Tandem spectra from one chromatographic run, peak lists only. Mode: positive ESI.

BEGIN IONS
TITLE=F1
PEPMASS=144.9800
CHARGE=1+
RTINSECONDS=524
62.9295 198
103.9556 143
121.9662 999
END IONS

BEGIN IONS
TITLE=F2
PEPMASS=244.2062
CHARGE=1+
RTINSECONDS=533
164.9061 60
184.2309 54
184.8887 215
185.8884 78
244.2075 999
END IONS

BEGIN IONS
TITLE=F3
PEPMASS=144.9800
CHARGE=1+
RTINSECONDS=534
62.9295 224
103.9556 133
121.9662 999
END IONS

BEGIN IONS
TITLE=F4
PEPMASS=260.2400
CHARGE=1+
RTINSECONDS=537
124.8965 72
159.1785 69
181.0821 82
190.8078 76
260.2389 999
END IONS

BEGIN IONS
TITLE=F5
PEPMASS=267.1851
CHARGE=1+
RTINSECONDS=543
88.1035 49
216.0240 68
244.9817 73
267.1855 999
END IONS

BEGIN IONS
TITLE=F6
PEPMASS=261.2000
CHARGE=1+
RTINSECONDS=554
202.1605 141
261.1969 999
END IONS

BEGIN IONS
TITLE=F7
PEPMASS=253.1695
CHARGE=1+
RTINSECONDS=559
61.9737 39
184.8888 55
253.1697 999
END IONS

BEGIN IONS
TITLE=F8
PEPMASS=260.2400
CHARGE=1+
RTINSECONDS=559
63.9924 53
91.9092 62
235.8939 60
260.2375 999
END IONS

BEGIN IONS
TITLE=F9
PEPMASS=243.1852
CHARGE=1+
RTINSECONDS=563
71.0548 27
77.9131 28
162.9550 29
243.1855 999
END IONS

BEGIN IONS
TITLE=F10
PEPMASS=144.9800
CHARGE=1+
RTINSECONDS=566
62.9295 194
103.9557 138
121.9662 999
144.9823 46
END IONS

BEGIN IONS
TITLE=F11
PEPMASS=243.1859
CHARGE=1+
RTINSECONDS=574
51.2439 33
53.4252 34
63.1612 35
94.7727 40
100.4591 42
157.5445 47
197.3351 57
233.8996 48
243.1857 999
END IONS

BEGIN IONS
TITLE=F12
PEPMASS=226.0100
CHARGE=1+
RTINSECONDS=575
79.0029 812
131.0832 939
205.9853 999
END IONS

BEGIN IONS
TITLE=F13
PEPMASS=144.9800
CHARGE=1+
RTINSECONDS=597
62.9295 190
103.9555 133
121.9662 999
144.9819 51
END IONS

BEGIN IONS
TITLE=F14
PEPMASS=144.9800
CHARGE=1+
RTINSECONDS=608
62.9295 189
103.9556 132
121.9662 999
144.9820 41
END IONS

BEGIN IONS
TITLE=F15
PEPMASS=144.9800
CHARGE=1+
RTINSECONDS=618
62.9295 176
103.9555 119
121.9661 999
144.9821 49
END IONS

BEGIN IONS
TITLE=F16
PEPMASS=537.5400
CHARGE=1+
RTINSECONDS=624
69.0502 47
264.2694 85
281.2955 255
282.2788 999
299.3055 118
319.7413 69
END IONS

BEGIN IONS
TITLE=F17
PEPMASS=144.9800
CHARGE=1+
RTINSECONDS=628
62.9294 178
103.9556 110
121.9661 999
END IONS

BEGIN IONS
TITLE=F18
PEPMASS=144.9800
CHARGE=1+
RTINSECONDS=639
62.9295 167
103.9556 129
121.9662 999
144.9821 40
END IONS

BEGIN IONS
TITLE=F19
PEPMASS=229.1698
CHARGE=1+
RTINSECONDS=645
50.3033 41
66.6421 41
71.8211 48
79.5567 43
79.7455 46
90.0842 50
91.7668 51
174.5629 48
229.1701 999
END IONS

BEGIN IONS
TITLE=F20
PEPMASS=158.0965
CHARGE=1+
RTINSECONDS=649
56.9293 22
90.9769 198
102.0917 63
117.9599 40
158.0964 999
END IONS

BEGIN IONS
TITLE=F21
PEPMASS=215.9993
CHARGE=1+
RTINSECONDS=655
87.9770 999
173.9885 460
181.0579 120
END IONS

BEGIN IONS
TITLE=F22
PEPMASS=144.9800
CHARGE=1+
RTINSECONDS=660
62.9294 193
103.9556 141
121.9662 999
144.9822 41
END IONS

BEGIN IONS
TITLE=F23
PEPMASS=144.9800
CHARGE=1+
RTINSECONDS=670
62.9294 207
103.9556 133
121.9661 999
END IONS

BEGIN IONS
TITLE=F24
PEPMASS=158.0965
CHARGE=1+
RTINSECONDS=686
90.9766 431
102.0914 31
107.0984 25
110.9848 25
115.9639 30
158.0965 999
END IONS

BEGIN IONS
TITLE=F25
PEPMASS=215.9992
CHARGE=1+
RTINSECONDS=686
87.9771 999
90.0850 59
173.9893 348
END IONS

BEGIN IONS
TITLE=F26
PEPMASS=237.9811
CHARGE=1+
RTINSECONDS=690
79.9159 59
87.9770 999
152.9648 122
END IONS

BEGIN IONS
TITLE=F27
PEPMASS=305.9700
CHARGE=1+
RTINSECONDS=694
87.9770 999
152.9645 309
195.9708 112
231.7435 50
284.0439 63
END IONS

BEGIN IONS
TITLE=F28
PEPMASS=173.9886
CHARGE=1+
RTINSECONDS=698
68.0803 379
87.9772 737
88.1163 447
132.0804 999
145.8139 437
END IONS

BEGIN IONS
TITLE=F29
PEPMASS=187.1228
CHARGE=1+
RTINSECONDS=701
56.9135 18
88.0216 29
123.9644 39
131.0802 21
187.1226 999
END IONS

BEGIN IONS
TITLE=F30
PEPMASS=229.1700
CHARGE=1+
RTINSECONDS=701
70.0961 34
211.1259 66
229.1703 999
END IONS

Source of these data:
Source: Rattus
Acquired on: Q Exactive
Preparation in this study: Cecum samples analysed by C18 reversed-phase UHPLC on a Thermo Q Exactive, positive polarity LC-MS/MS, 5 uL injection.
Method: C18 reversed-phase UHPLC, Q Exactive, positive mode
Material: cecum
Dataset: SEED - Rat Cecum
Keywords: SEED, CMI, rat, cecum
